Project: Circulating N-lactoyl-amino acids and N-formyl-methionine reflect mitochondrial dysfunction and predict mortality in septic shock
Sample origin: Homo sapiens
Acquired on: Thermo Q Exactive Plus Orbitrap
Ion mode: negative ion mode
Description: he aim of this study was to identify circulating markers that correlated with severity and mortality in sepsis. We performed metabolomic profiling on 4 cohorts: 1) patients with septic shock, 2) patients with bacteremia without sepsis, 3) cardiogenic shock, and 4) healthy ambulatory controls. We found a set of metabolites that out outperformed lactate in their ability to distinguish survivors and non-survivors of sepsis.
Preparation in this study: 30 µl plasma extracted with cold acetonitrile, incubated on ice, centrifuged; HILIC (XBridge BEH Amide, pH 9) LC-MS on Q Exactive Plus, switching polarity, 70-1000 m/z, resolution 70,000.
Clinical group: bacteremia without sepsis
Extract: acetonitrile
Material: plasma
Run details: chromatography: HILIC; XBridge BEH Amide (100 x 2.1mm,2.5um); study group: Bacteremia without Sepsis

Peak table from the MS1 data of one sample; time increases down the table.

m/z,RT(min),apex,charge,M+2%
539.250,4.06,4.6e5,-,-
239.059,4.06,3.8e5,-,-
116.050,4.06,3.8e5,-,-
319.000,4.06,3.7e5,-,-
320.997,4.06,2.5e5,-,-
487.113,4.06,2.4e5,-,-
376.959,4.06,1.8e5,-,-
308.078,4.06,1.5e5,-,-
378.956,4.06,1.4e5,-,-
241.056,4.06,1.4e5,-,-
147.030,4.08,4.4e5,-,-
250.073,4.08,3.2e5,-,-
247.063,4.08,2.9e5,-,-
541.266,4.08,2.6e5,-,-
429.154,4.08,2.3e5,-,-
303.011,4.08,2.0e5,-,-
238.055,4.08,1.9e5,-,-
235.045,4.08,1.6e5,-,-
370.999,4.08,1.0e5,-,-
359.080,4.10,4.5e5,-,-
285.086,4.10,3.8e5,-,-
119.947,4.10,3.8e5,-,-
356.070,4.10,3.6e5,-,-
273.986,4.10,3.5e5,-,-
277.015,4.10,3.1e5,-,-
277.074,4.10,3.1e5,-,-
335.115,4.10,2.8e5,-,-
427.161,4.10,2.7e5,-,-
314.994,4.10,2.6e5,-,-
367.151,4.10,2.0e5,-,-
287.990,4.10,1.9e5,-,-
146.966,4.10,1.9e5,-,-
114.024,4.10,1.8e5,-,-
291.000,4.10,1.8e5,-,-
91.555,4.10,1.4e5,-,-
342.066,4.10,1.3e5,-,-
318.106,4.10,1.2e5,-,-
339.056,4.10,8.7e4,-,-
246.067,4.10,8.2e4,-,-
428.157,4.12,8.7e5,-,-
206.067,4.12,8.6e5,-,-
227.032,4.12,7.8e5,-,-
425.147,4.12,7.4e5,1,-
93.039,4.12,6.6e5,-,-
118.031,4.12,6.4e5,-,-
291.996,4.12,6.3e5,-,-
328.140,4.12,6.0e5,-,-
115.020,4.12,5.6e5,-,-
288.986,4.12,5.6e5,1,-
221.012,4.12,5.2e5,-,-
71.014,4.12,4.7e5,-,-
246.075,4.12,4.5e5,-,-
196.048,4.12,4.5e5,-,-
270.975,4.12,3.8e5,-,-
280.083,4.12,3.1e5,-,-
92.518,4.12,2.9e5,-,-
195.066,4.12,2.7e5,-,-
149.993,4.12,2.5e5,-,-
424.151,4.12,1.8e5,-,-
88.568,4.12,1.7e5,-,-
89.485,4.12,1.7e5,-,-
220.022,4.12,1.7e5,-,-
138.037,4.12,1.4e5,-,-
259.013,4.12,1.3e5,-,-
84.009,4.12,1.2e5,-,-
196.008,4.12,1.1e5,-,-
399.114,4.12,1.0e5,-,-
279.088,4.12,9.7e4,-,-
116.934,4.12,8.6e4,-,-
237.059,4.12,7.6e4,-,-
292.996,4.12,7.1e4,-,-
220.063,4.12,6.2e4,-,-
207.077,4.14,8.6e5,1,-
186.077,4.14,8.1e5,1,-
171.027,4.14,6.3e5,-,-
74.024,4.14,4.7e5,-,-
222.030,4.14,4.6e5,1,41
279.098,4.14,2.4e5,-,-
559.297,4.14,2.3e5,-,-
176.002,4.14,2.0e5,-,-
160.040,4.14,1.8e5,-,-
144.045,4.14,1.7e5,-,-
147.066,4.14,1.7e5,-,-
117.034,4.14,1.7e5,-,-
146.061,4.14,1.6e5,-,-
402.123,4.14,1.5e5,-,-
151.990,4.14,1.3e5,-,-
304.033,4.14,1.1e5,-,-
209.067,4.14,1.0e5,-,-
115.921,4.14,9.7e4,-,-
135.027,4.14,7.7e4,-,-
272.989,4.14,7.5e4,-,-
283.030,4.14,7.3e4,-,-
217.012,4.14,7.0e4,-,-
226.057,4.14,6.8e4,-,-
307.068,4.14,6.3e4,-,-
205.078,4.16,6.4e5,-,-
202.068,4.16,6.2e5,-,-
515.271,4.16,4.4e5,-,-
117.056,4.16,2.9e5,-,-
204.030,4.16,2.0e5,-,-
146.983,4.16,1.8e5,-,-
224.068,4.16,1.3e5,-,-
331.033,4.16,9.2e4,-,-
471.244,4.18,7.5e5,-,-
237.040,4.18,1.5e5,-,-
334.043,4.18,1.2e5,-,-
413.145,4.20,3.1e5,-,-
397.150,4.20,2.2e5,-,-
249.077,4.20,7.4e4,-,-
137.024,4.20,5.1e4,-,-
346.061,4.20,4.6e4,-,-
130.084,4.22,6.2e5,-,-
221.006,4.22,2.6e5,-,-
132.027,4.22,1.1e5,-,-
242.985,4.22,4.0e4,-,-
129.019,4.24,7.5e5,-,-
133.051,4.24,6.6e5,-,-
116.072,4.24,4.4e5,-,-
290.068,4.24,3.9e5,-,-
287.058,4.24,3.3e5,-,-
298.141,4.24,2.6e5,-,-
200.061,4.24,2.6e5,-,-
159.077,4.24,2.2e5,-,-
99.009,4.24,2.2e5,-,-
180.041,4.24,1.9e5,-,-
174.017,4.24,1.5e5,-,-
190.072,4.24,1.2e5,-,-
223.097,4.24,9.9e4,-,-
173.057,4.24,8.8e4,-,-
122.024,4.24,7.4e4,-,-
136.863,4.24,5.6e4,-,-
136.041,4.24,5.2e4,-,-
278.965,4.24,4.9e4,-,-
97.030,4.24,4.7e4,-,-
127.040,4.24,4.6e4,-,-
231.068,4.24,3.6e4,-,-
233.155,4.24,3.5e4,-,-
132.038,4.24,3.4e4,-,-
211.008,4.24,3.0e4,-,-
188.093,4.26,3.9e5,-,-
212.090,4.26,3.8e5,-,-
203.071,4.26,3.0e5,-,-
185.022,4.26,2.5e5,-,-
158.082,4.26,1.9e5,-,-
114.936,4.26,1.2e5,-,-
170.080,4.26,9.6e4,-,-
74.962,4.26,7.5e4,-,-
171.139,4.26,6.1e4,-,-
252.083,4.26,4.8e4,-,-
123.020,4.26,4.6e4,-,-
125.036,4.26,4.2e4,-,-
233.078,4.28,3.8e5,-,-
143.046,4.28,2.6e5,-,-
296.074,4.28,2.1e5,-,-
119.045,4.28,1.8e5,-,-
152.034,4.28,9.6e4,-,-
118.041,4.28,7.5e4,-,-
199.170,4.28,7.2e4,-,-
99.958,4.28,4.6e4,-,-
227.202,4.28,4.5e4,-,-
250.982,4.28,3.9e4,-,-
108.020,4.28,3.1e4,-,-
253.217,4.28,3.0e4,-,-
541.265,4.30,6.7e5,1,-
91.051,4.30,5.7e5,-,-
301.021,4.30,3.3e5,-,-
220.063,4.30,2.7e5,-,-
217.052,4.30,2.4e5,-,-
103.015,4.30,1.9e5,-,-
107.015,4.30,1.5e5,-,-
419.229,4.30,9.5e4,-,-
328.040,4.30,8.3e4,-,-
166.023,4.30,7.0e4,-,-
219.066,4.30,6.7e4,-,-
115.051,4.30,3.6e4,-,-
102.038,4.30,3.3e4,-,-
122.033,4.30,3.2e4,-,-
153.030,4.32,6.6e5,-,-
574.092,4.32,4.4e5,1,-
342.102,4.32,3.2e5,-,-
306.058,4.32,3.1e5,-,-
265.044,4.32,2.8e5,-,-
580.112,4.32,2.4e5,-,-
216.088,4.32,2.4e5,-,-
487.132,4.32,1.9e5,-,-
327.024,4.32,1.6e5,-,-
325.066,4.32,1.4e5,-,-
244.059,4.32,1.0e5,-,-
303.018,4.32,9.8e4,-,-
119.031,4.32,7.5e4,-,-
110.025,4.32,6.6e4,-,-
383.024,4.32,6.2e4,-,-
318.997,4.32,5.7e4,-,-
223.009,4.32,5.4e4,-,-
347.047,4.32,5.0e4,-,-
407.069,4.32,3.9e4,-,-
277.074,4.32,3.4e4,-,-
76.012,4.32,2.9e4,-,-
350.039,4.34,3.1e5,1,-
212.002,4.34,3.1e5,1,-
412.039,4.34,2.3e5,-,-
294.113,4.34,2.1e5,2,-
124.023,4.34,1.9e5,-,-
372.076,4.34,1.9e5,-,-
200.104,4.34,1.8e5,-,-
416.011,4.34,1.3e5,-,-
394.028,4.34,1.2e5,-,-
384.080,4.34,1.1e5,1,-
410.060,4.34,9.1e4,-,-
368.050,4.34,8.7e4,-,-
449.067,4.34,8.5e4,-,-
183.041,4.34,5.1e4,-,-
329.021,4.34,4.9e4,-,-
430.005,4.34,4.4e4,-,-
98.007,4.34,4.4e4,-,-
473.969,4.34,4.0e4,-,-
239.024,4.34,3.4e4,-,-
498.014,4.34,3.3e4,-,-
140.072,4.34,2.7e4,-,-
254.080,4.36,4.0e5,-,-
427.085,4.36,2.5e5,-,-
168.012,4.36,1.3e5,-,-
175.018,4.36,1.2e5,-,-
539.250,4.36,1.0e5,-,-
434.021,4.36,9.0e4,-,-
300.952,4.36,4.6e4,-,-
157.062,4.36,3.9e4,-,-
298.933,4.36,3.8e4,-,-
134.036,4.36,2.6e4,-,-
146.046,4.38,8.1e5,-,-
140.010,4.38,7.7e5,1,-
139.026,4.38,3.4e5,-,-
240.975,4.38,2.7e5,-,-
184.013,4.38,2.6e5,-,-
389.021,4.38,2.5e5,-,-
97.005,4.38,2.3e5,-,-
96.021,4.38,2.1e5,-,-
244.083,4.38,2.1e5,-,-
204.998,4.38,1.5e5,-,-
265.019,4.38,1.4e5,-,-
367.039,4.38,1.3e5,-,-
613.360,4.38,1.3e5,1,-
281.099,4.38,9.4e4,-,-
106.041,4.38,7.9e4,-,-
242.972,4.38,7.1e4,-,-
267.994,4.38,6.2e4,-,-
125.900,4.38,5.9e4,-,-
446.980,4.38,4.6e4,-,-
90.992,4.38,3.0e4,-,-
429.025,4.38,2.9e4,-,-
186.987,4.38,2.8e4,-,-
207.087,4.40,3.8e5,-,-
244.094,4.40,1.3e5,-,-
154.062,4.40,8.1e4,-,-
376.200,4.40,7.2e4,-,-
122.025,4.40,6.8e4,-,-
216.056,4.40,5.6e4,-,-
322.978,4.40,4.5e4,-,-
280.071,4.40,3.8e4,-,-
268.991,4.40,3.8e4,-,-
300.039,4.40,3.7e4,-,-
226.980,4.40,2.9e4,-,-
106.986,4.40,2.7e4,-,-
99.045,4.40,2.6e4,-,-
219.078,4.42,1.4e5,-,-
261.029,4.42,1.3e5,-,-
176.994,4.42,8.9e4,-,-
347.022,4.42,5.5e4,-,-
204.013,4.42,5.3e4,-,-
122.000,4.42,4.4e4,-,-
369.004,4.42,4.0e4,-,-
235.073,4.42,3.7e4,-,-
222.013,4.42,3.2e4,-,-
308.983,4.42,3.1e4,-,-
196.983,4.42,3.0e4,-,-
233.026,4.44,2.4e5,-,-
212.090,4.44,1.4e5,-,-
114.936,4.44,1.0e5,-,-
197.049,4.44,8.0e4,-,-
235.023,4.44,7.9e4,-,-
156.965,4.44,7.4e4,-,-
188.046,4.44,7.2e4,-,-
225.113,4.44,6.6e4,-,-
309.086,4.44,5.5e4,-,-
195.064,4.44,5.0e4,-,-
118.992,4.44,3.2e4,-,-
167.046,4.44,2.8e4,-,-
146.082,4.46,1.2e5,-,-
130.083,4.46,6.6e4,-,-
164.978,4.46,5.0e4,-,-
195.906,4.46,3.1e4,-,-
220.028,4.46,2.9e4,-,-
76.959,4.46,2.8e4,-,-
181.037,4.48,1.8e5,-,-
263.013,4.48,1.0e5,-,-
222.937,4.48,9.0e4,-,-
236.971,4.48,7.6e4,-,-
117.929,4.48,6.9e4,-,-
280.979,4.48,4.2e4,-,-
344.959,4.48,4.1e4,-,-
320.971,4.48,3.8e4,-,-
302.948,4.48,3.7e4,-,-
174.041,4.48,3.5e4,-,-
352.946,4.48,2.7e4,-,-
181.010,4.50,4.3e5,1,-
116.973,4.50,4.1e5,-,-
246.981,4.50,2.3e5,-,-
152.996,4.50,1.9e5,-,-
381.152,4.50,1.9e5,-,-
172.958,4.50,1.7e5,-,-
204.971,4.50,1.7e5,-,-
118.970,4.50,1.5e5,-,-
218.020,4.50,1.1e5,-,-
100.986,4.50,1.0e5,-,-
242.065,4.50,8.7e4,-,-
328.984,4.50,8.6e4,-,-
286.974,4.50,7.4e4,-,-
260.078,4.50,6.3e4,-,-
345.016,4.50,5.8e4,-,-
262.955,4.50,5.6e4,-,-
157.037,4.50,5.1e4,-,-
368.977,4.50,5.0e4,-,-
304.940,4.50,4.4e4,-,-
410.987,4.50,3.5e4,-,-
306.041,4.50,3.2e4,-,-
224.934,4.50,2.8e4,-,-
238.911,4.50,2.6e4,-,-
386.943,4.50,2.6e4,-,-
149.945,4.50,2.6e4,-,-
283.078,4.52,4.5e5,1,-
260.023,4.52,4.4e5,-,-
99.007,4.52,3.8e5,-,-
311.116,4.52,2.7e5,-,-
211.082,4.52,2.3e5,-,-
223.020,4.52,1.9e5,-,-
234.976,4.52,1.8e5,-,-
282.005,4.52,1.8e5,-,-
137.036,4.52,1.5e5,-,-
220.083,4.52,1.4e5,-,-
249.079,4.52,1.2e5,-,-
252.089,4.52,9.7e4,-,-
304.044,4.52,9.6e4,-,-
233.057,4.52,7.7e4,-,-
305.023,4.52,7.6e4,-,-
220.945,4.52,6.0e4,-,-
309.100,4.52,5.0e4,-,-
238.968,4.52,4.9e4,-,-
200.043,4.52,4.6e4,-,-
380.137,4.52,4.6e4,-,-
198.976,4.52,4.5e4,-,-
280.104,4.52,4.4e4,-,-
157.050,4.52,4.4e4,-,-
536.135,4.52,4.1e4,-,-
270.943,4.52,4.0e4,-,-
182.989,4.52,3.7e4,-,-
215.129,4.52,3.5e4,-,-
126.056,4.52,3.4e4,-,-
138.988,4.52,3.1e4,-,-
177.058,4.52,2.6e4,-,-
74.025,4.54,8.1e5,-,-
369.134,4.54,3.8e5,1,-
230.047,4.54,2.3e5,-,-
163.061,4.54,2.2e5,-,-
300.112,4.54,2.2e5,-,-
201.088,4.54,2.1e5,-,-
337.126,4.54,2.0e5,-,-
138.017,4.54,1.9e5,-,-
206.002,4.54,1.8e5,-,-
285.062,4.54,1.1e5,-,-
98.949,4.54,8.4e4,-,-
193.035,4.54,4.6e4,-,-
176.056,4.54,4.5e4,-,-
142.996,4.54,3.1e4,-,-
258.075,4.56,4.0e5,-,-
142.051,4.56,3.3e5,-,-
279.089,4.56,3.0e5,-,-
222.135,4.56,2.8e5,1,-
120.996,4.56,2.4e5,-,-
340.125,4.56,2.3e5,-,-
150.040,4.56,2.2e5,-,-
188.036,4.56,1.4e5,-,-
106.031,4.56,1.2e5,-,-
260.072,4.56,1.2e5,-,-
100.041,4.56,1.2e5,-,-
278.093,4.56,8.3e4,-,-
149.037,4.56,6.8e4,-,-
155.046,4.56,4.5e4,-,-
299.098,4.56,3.9e4,-,-
148.039,4.56,3.3e4,-,-
217.960,4.56,2.5e4,-,-
102.020,4.58,4.7e5,-,-
82.030,4.58,4.5e5,-,-
365.120,4.58,4.1e5,-,-
222.098,4.58,2.6e5,-,-
127.023,4.58,1.6e5,-,-
372.097,4.58,1.4e5,-,-
367.136,4.58,1.4e5,-,-
339.083,4.58,1.1e5,-,-
271.155,4.58,7.8e4,-,-
